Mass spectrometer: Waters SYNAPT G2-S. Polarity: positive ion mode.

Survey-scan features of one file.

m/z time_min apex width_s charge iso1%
510.328 11.98 4.0e2 24 - -
324.061 11.99 6.6e2 49 - -
500.908 11.99 6.4e2 35 - -
280.097 11.99 4.7e2 79 - -
703.490 11.99 4.4e2 29 - -
682.514 12.01 5.1e2 4 - -
605.487 12.01 4.2e2 16 - -
818.633 12.03 9.8e2 13 1 37
914.681 12.03 5.0e2 11 - -
857.705 12.03 4.6e2 17 - -
808.747 12.03 4.4e2 9 - -
862.669 12.03 4.1e2 21 - -
829.680 12.05 7.4e2 16 - -
430.388 12.05 5.4e2 34 - -
424.997 12.05 5.4e2 32 - -
440.971 12.05 5.3e2 48 - -
446.978 12.05 5.0e2 29 - -
803.651 12.06 9.0e2 23 - -
382.996 12.08 6.8e2 63 - -
654.601 12.08 6.7e2 7 - -
814.584 12.08 4.7e2 11 - -
790.639 12.08 4.2e2 24 - -
250.178 12.08 4.1e2 40 - -
323.058 12.10 3.5e3 52 - -
570.597 12.10 2.9e3 7 1 56
420.041 12.10 1.4e3 50 - -
919.711 12.10 6.9e2 15 - -
756.636 12.10 4.9e2 14 - -
903.729 12.10 4.6e2 80 - -
827.654 12.10 4.0e2 33 - -
810.755 12.13 1.3e3 9 - -
752.072 12.13 1.2e3 12 - -
549.416 12.13 1.2e3 9 - -
831.678 12.13 9.0e2 32 1 44
775.614 12.13 8.6e2 11 - -
836.772 12.13 7.2e2 14 - -
345.040 12.13 7.0e2 34 - -
793.592 12.13 6.6e2 17 - -
844.689 12.13 6.5e2 13 - -
738.571 12.13 6.2e2 83 - -
818.676 12.13 5.9e2 7 - -
827.642 12.13 5.8e2 21 - -
771.563 12.13 5.8e2 21 - -
842.671 12.13 5.8e2 24 - -
783.725 12.13 5.7e2 10 - -
830.671 12.13 5.5e2 38 - -
900.799 12.13 5.1e2 17 - -
787.614 12.13 5.0e2 12 - -
766.688 12.13 4.9e2 25 - -
757.638 12.13 4.1e2 13 - -
789.638 12.14 9.1e2 14 - -
484.935 12.14 6.4e2 45 - -
361.014 12.14 5.9e2 36 - -
550.347 12.14 5.5e2 18 - -
706.506 12.14 5.3e2 59 - -
775.622 12.14 5.2e2 10 - -
742.617 12.14 4.9e2 18 - -
724.607 12.14 4.7e2 34 - -
788.637 12.14 4.5e2 13 - -
746.591 12.14 4.5e2 15 1 59
664.457 12.16 4.3e2 18 - -
827.618 12.16 4.2e2 7 - -
751.571 12.18 1.3e3 14 1 31
583.405 12.18 5.3e2 124 - -
761.599 12.18 5.2e2 27 - -
199.180 12.18 4.3e2 76 - -
802.644 12.18 4.1e2 46 - -
809.566 12.19 6.7e2 11 1 55
752.572 12.19 6.1e2 11 - -
735.539 12.19 6.0e2 7 - -
473.309 12.19 5.7e2 44 - -
462.953 12.19 5.5e2 39 - -
177.113 12.19 4.2e2 26 - -
533.316 12.19 4.2e2 6 - -
144.983 12.19 4.2e2 108 - -
803.664 12.19 4.1e2 8 - -
902.727 12.19 4.0e2 70 - -
691.490 12.21 1.2e3 16 - -
577.336 12.21 6.7e2 34 - -
696.579 12.21 4.8e2 11 - -
594.369 12.21 4.4e2 46 - -
258.279 12.23 7.5e2 89 - -
834.751 12.23 6.2e2 23 - -
747.570 12.23 5.6e2 11 - -
801.649 12.23 4.4e2 9 - -
689.532 12.23 4.1e2 13 - -
788.626 12.23 4.1e2 17 - -
831.687 12.25 7.2e2 10 - -
675.515 12.25 6.5e2 22 - -
526.432 12.25 4.9e2 48 - -
552.636 12.25 4.2e2 34 - -
692.490 12.26 4.8e2 13 - -
803.651 12.28 8.8e2 7 - -
615.581 12.28 4.6e2 10 - -
701.528 12.28 4.2e2 28 - -
670.560 12.30 8.1e2 8 1 36
761.570 12.30 5.7e2 32 - -
690.477 12.30 4.4e2 9 - -
539.383 12.31 1.1e3 9 1 52
692.496 12.31 7.0e2 14 - -
705.502 12.31 6.5e2 31 - -
523.475 12.31 5.7e2 7 - -
792.706 12.31 4.7e2 16 - -
876.712 12.33 6.2e2 18 1 54
523.411 12.33 6.1e2 7 - -
689.491 12.33 5.4e2 13 - -
748.556 12.33 4.5e2 18 - -
790.587 12.33 4.5e2 33 - -
920.731 12.33 4.3e2 26 - -
740.639 12.33 4.0e2 12 - -
898.774 12.35 6.5e2 37 - -
841.720 12.35 4.2e2 12 1 66
516.426 12.37 8.1e2 10 - -
645.460 12.37 7.4e2 46 - -
844.682 12.37 6.2e2 10 1 55
823.754 12.37 6.1e2 26 - -
787.676 12.37 5.5e2 13 - -
696.586 12.37 5.2e2 11 - -
614.483 12.37 4.6e2 58 - -
746.542 12.37 4.3e2 11 - -
811.759 12.39 7.2e2 14 - -
281.051 12.39 7.1e2 4 - -
133.086 12.39 6.7e2 33 - -
813.692 12.39 6.7e2 6 - -
874.784 12.39 6.6e2 10 - -
667.454 12.39 5.4e2 29 - -
783.728 12.39 5.2e2 8 - -
654.599 12.39 4.9e2 8 - -
677.476 12.39 4.9e2 27 - -
383.316 12.39 4.5e2 26 - -
312.362 12.39 4.4e2 11 - -
430.242 12.39 4.4e2 10 - -
572.489 12.39 4.1e2 21 - -
536.165 12.41 5.3e3 5 1 43
638.484 12.43 8.3e2 10 - -
869.704 12.43 7.1e2 18 - -
919.701 12.43 6.4e2 10 1 79
814.592 12.43 5.9e2 44 - -
816.659 12.43 5.6e2 24 - -
789.594 12.43 4.8e2 15 - -
899.780 12.43 4.6e2 23 - -
869.694 12.45 9.7e2 14 - -
818.672 12.45 6.6e2 41 - -
733.506 12.45 5.1e2 11 - -
284.331 12.46 9.4e2 21 - -
689.480 12.48 1.1e3 24 - -
820.655 12.48 4.2e2 16 - -
549.490 12.48 4.2e2 16 - -
705.539 12.48 4.2e2 15 - -
776.621 12.48 4.1e2 44 - -
557.407 12.50 4.5e2 81 - -
895.711 12.51 5.9e2 13 - -
668.545 12.51 5.3e2 11 - -
476.408 12.51 4.5e2 4 - -
830.656 12.51 4.3e2 9 - -
828.713 12.51 4.2e2 23 - -
694.544 12.53 5.6e2 31 - -
787.619 12.53 5.2e2 42 1 57
827.626 12.53 5.2e2 21 - -
734.545 12.55 5.2e2 12 - -
733.518 12.55 4.2e2 5 1 46
626.659 12.57 4.0e3 13 1 49
781.093 12.58 7.0e2 13 - -
621.360 12.58 5.5e2 34 - -
787.584 12.58 5.2e2 48 - -
834.754 12.58 5.1e2 34 - -
539.374 12.60 6.0e2 14 - -
719.534 12.60 4.3e2 7 - -
628.666 12.62 5.5e2 14 - -
815.641 12.62 4.9e2 10 - -
870.698 12.62 4.7e2 10 - -
672.540 12.62 4.4e2 10 - -
827.633 12.62 4.2e2 26 - -
776.538 12.63 6.7e2 22 - -
843.700 12.63 5.0e2 13 - -
790.648 12.63 5.0e2 18 - -
1084.805 12.63 4.5e2 17 1 68
813.636 12.63 4.2e2 61 - -
509.324 12.66 1.6e3 27 1 23
796.738 12.66 1.4e3 6 1 58
457.271 12.66 1.2e3 25 - -
841.666 12.66 1.0e3 9 - -
782.722 12.66 9.8e2 7 - -
848.768 12.66 9.8e2 21 1 69
523.472 12.66 8.1e2 31 - -
815.707 12.66 7.7e2 26 - -
795.726 12.66 7.6e2 14 - -
650.479 12.66 7.2e2 8 - -
733.535 12.66 6.5e2 29 - -
628.549 12.66 6.4e2 20 - -
858.705 12.66 5.8e2 10 - -
821.742 12.66 5.4e2 7 - -
830.670 12.66 5.2e2 36 - -
799.678 12.66 4.9e2 80 - -
309.279 12.66 4.8e2 15 - -
875.788 12.66 4.6e2 83 - -
900.799 12.66 4.6e2 13 1 57
780.709 12.66 4.5e2 39 - -
846.754 12.66 4.3e2 39 - -
488.395 12.66 4.2e2 9 - -
863.634 12.66 4.1e2 46 - -
726.537 12.68 7.1e2 49 - -
816.589 12.68 5.5e2 12 1 73
720.524 12.68 5.2e2 21 - -
844.695 12.68 5.0e2 21 - -
354.285 12.68 4.4e2 68 - -
718.507 12.68 4.0e2 23 - -
803.641 12.70 6.9e2 10 - -
801.637 12.70 4.9e2 25 1 81
829.656 12.70 4.6e2 18 - -
908.704 12.70 4.6e2 14 - -
919.720 12.70 4.2e2 20 - -
173.079 12.70 4.0e2 29 - -
357.212 12.71 8.9e2 97 - -
171.149 12.71 7.7e2 142 - -
855.683 12.71 6.2e2 26 - -
780.591 12.73 8.7e2 16 1 49
1040.773 12.73 7.5e2 8 - -
811.586 12.73 5.3e2 14 - -
816.599 12.73 5.1e2 10 - -
857.697 12.75 7.8e2 15 - -
841.676 12.75 7.2e2 21 1 50
827.647 12.75 5.6e2 9 1 53
1014.767 12.75 5.0e2 18 1 62
484.253 12.75 4.5e2 24 - -
458.276 12.75 4.3e2 24 - -
649.480 12.77 1.4e3 24 1 37
732.511 12.77 9.5e2 91 - -
506.317 12.77 7.9e2 73 - -
593.417 12.77 6.7e2 16 - -
703.546 12.77 6.1e2 7 - -
577.341 12.77 4.8e2 7 - -
312.362 12.77 4.6e2 20 - -
783.600 12.77 4.2e2 39 - -
830.676 12.78 6.8e2 17 - -
817.665 12.80 1.3e3 91 - -
1040.782 12.80 9.9e2 10 1 68
869.700 12.80 8.4e2 25 1 63
952.736 12.80 5.3e2 8 - -
867.684 12.80 5.1e2 73 - -
696.576 12.80 5.0e2 25 - -
891.662 12.80 4.6e2 24 - -
856.685 12.80 4.3e2 42 - -
787.674 12.80 4.1e2 21 - -
551.503 12.80 4.1e2 17 - -
817.649 12.80 4.0e2 12 - -
658.511 12.80 4.0e2 30 - -
831.682 12.82 1.3e3 24 - -
996.752 12.82 9.0e2 7 - -
633.508 12.82 7.5e2 17 - -
970.738 12.82 6.7e2 15 - -
898.769 12.82 5.8e2 16 - -
733.520 12.82 4.9e2 10 - -
775.622 12.82 4.8e2 9 - -
900.799 12.82 4.7e2 6 - -
727.537 12.82 4.1e2 29 - -
703.491 12.82 4.0e2 4 - -
719.522 12.83 9.6e2 26 - -
505.183 12.83 8.9e2 20 - -
804.656 12.83 6.6e2 17 - -
701.534 12.83 5.9e2 9 - -
827.657 12.83 5.4e2 15 - -
283.263 12.83 4.7e2 15 - -
776.626 12.83 4.7e2 11 1 44
395.207 12.83 4.6e2 31 - -
702.535 12.83 4.3e2 32 - -
843.683 12.85 1.2e3 31 1 52
717.505 12.85 8.5e2 20 - -
826.627 12.85 7.6e2 16 - -
891.672 12.85 6.1e2 16 1 50
537.488 12.85 6.0e2 21 - -
842.707 12.85 4.5e2 42 - -
705.506 12.87 7.6e2 39 - -
794.728 12.87 7.5e2 12 - -
832.684 12.87 7.4e2 47 1 39
144.983 12.87 4.9e2 8 - -
715.488 12.87 4.2e2 12 - -
895.719 12.87 4.2e2 28 - -
677.473 12.87 4.1e2 12 - -
825.692 12.87 4.1e2 19 - -
996.757 12.89 1.8e3 12 1 64
1041.789 12.89 5.7e2 19 - -
747.558 12.89 5.6e2 43 - -
855.670 12.89 4.7e2 7 - -
594.369 12.89 4.5e2 9 - -
743.524 12.89 4.3e2 31 - -
921.733 12.89 4.3e2 12 - -
814.691 12.89 4.1e2 30 - -
517.335 12.89 4.0e2 34 - -
815.652 12.90 9.5e2 26 - -
927.717 12.90 6.5e2 13 - -
700.572 12.90 5.8e2 11 - -
698.592 12.90 4.9e2 19 - -
790.637 12.90 4.8e2 13 - -
806.722 12.90 4.8e2 17 - -
827.713 12.90 4.6e2 14 - -
482.406 12.90 4.2e2 11 - -
584.614 12.90 4.2e2 7 - -
712.606 12.90 4.1e2 16 - -
383.316 12.93 6.2e3 8 1 18
822.753 12.93 1.4e3 15 - -
796.741 12.93 1.4e3 8 1 43
810.754 12.93 9.9e2 18 - -
808.739 12.93 8.9e2 6 - -
820.736 12.93 8.0e2 30 - -
504.440 12.93 7.9e2 6 - -
898.784 12.93 7.6e2 10 - -
520.413 12.93 7.0e2 6 - -
874.783 12.93 6.9e2 6 - -
842.675 12.93 6.7e2 14 - -
971.741 12.93 6.1e2 8 - -
795.724 12.93 5.2e2 10 - -
668.619 12.93 4.8e2 11 - -
575.502 12.93 4.7e2 14 - -
901.804 12.93 4.6e2 11 - -
539.361 12.93 4.4e2 18 - -
884.757 12.93 4.4e2 16 - -
734.538 12.93 4.3e2 27 1 71
510.327 12.93 4.2e2 12 - -
769.712 12.93 4.1e2 9 - -
754.692 12.93 4.1e2 23 - -
1075.836 12.95 3.5e3 6 - -
1091.809 12.95 3.2e3 6 1 63
1077.844 12.95 9.2e2 6 - -
919.706 12.95 7.3e2 25 - -
875.697 12.95 4.3e2 27 1 57
952.729 12.97 2.3e3 11 1 63
926.714 12.97 1.2e3 12 - -
803.644 12.97 5.7e2 11 - -
1052.822 12.97 4.0e2 8 - -
801.643 12.98 4.9e2 20 - -
816.587 12.98 4.7e2 19 - -
857.686 12.98 4.4e2 20 - -
733.510 12.98 4.3e2 24 - -
905.692 12.98 4.1e2 9 - -
908.706 13.00 1.2e3 8 1 72
171.150 13.00 7.5e2 15 - -
829.674 13.00 6.9e2 11 - -
489.289 13.00 6.8e2 12 - -
810.744 13.00 5.4e2 5 - -
395.169 13.00 5.1e2 16 - -
823.762 13.00 4.9e2 7 - -
908.701 13.02 1.5e3 7 1 59
882.687 13.02 1.0e3 10 1 65
686.554 13.02 6.3e2 7 1 40
818.607 13.03 1.2e3 9 1 75
819.606 13.03 6.2e2 9 - -
172.095 13.03 5.7e2 11 - -
864.677 13.03 5.1e2 17 1 70
792.590 13.05 3.7e3 6 1 44
131.064 13.05 8.1e2 8 - -
439.194 13.05 5.5e2 53 - -
187.145 13.05 4.9e2 9 - -
351.142 13.05 4.7e2 56 - -
973.658 13.05 4.7e2 11 - -
255.219 13.07 3.4e3 4 - -
122.072 13.07 1.1e3 3 - -
194.118 13.07 7.3e2 6 - -
150.112 13.07 6.8e2 6 - -
124.087 13.09 1.6e3 7 - -
165.114 13.09 6.0e2 3 - -
207.125 13.09 5.5e2 4 - -
125.987 13.10 5.4e3 4 - -
103.956 13.10 6.5e2 4 - -
144.992 13.12 4.1e3 4 - -
246.863 13.12 1.3e3 12 - -
160.965 13.14 1.7e3 22 - -
982.272 13.15 5.5e3 7 - -
985.061 13.15 3.3e3 6 - -
141.959 13.15 2.7e3 23 - -
1039.404 13.17 8.0e3 5 - -
985.643 13.17 8.0e3 5 - -
1040.459 13.17 7.6e3 6 - -
1040.179 13.17 7.6e3 6 3 113
1169.451 13.17 7.5e3 6 - -
982.331 13.17 7.1e3 7 - -
985.749 13.17 6.3e3 4 - -
1036.569 13.17 5.9e3 4 3 150
1036.625 13.17 5.8e3 5 - -
1040.568 13.17 5.8e3 6 - -
985.696 13.17 5.7e3 6 - -
985.539 13.17 5.7e3 4 - -
936.412 13.17 5.4e3 5 - -
936.364 13.17 5.2e3 5 - -
936.511 13.17 4.9e3 7 - -
984.694 13.17 4.8e3 7 - -
1036.957 13.17 4.8e3 6 - -
933.114 13.17 4.6e3 5 - -
982.431 13.17 4.6e3 7 - -
1039.734 13.17 4.4e3 5 3 112
936.462 13.17 4.4e3 6 - -
1039.677 13.17 4.3e3 6 3 108
1039.234 13.17 4.2e3 5 3 131
1039.287 13.17 3.8e3 6 3 153
1036.514 13.17 3.8e3 5 3 213
1040.794 13.17 3.7e3 5 - -
984.746 13.17 3.6e3 6 - -
1169.954 13.17 3.3e3 6 - -
984.589 13.17 3.2e3 6 - -
1037.120 13.17 3.1e3 5 - -
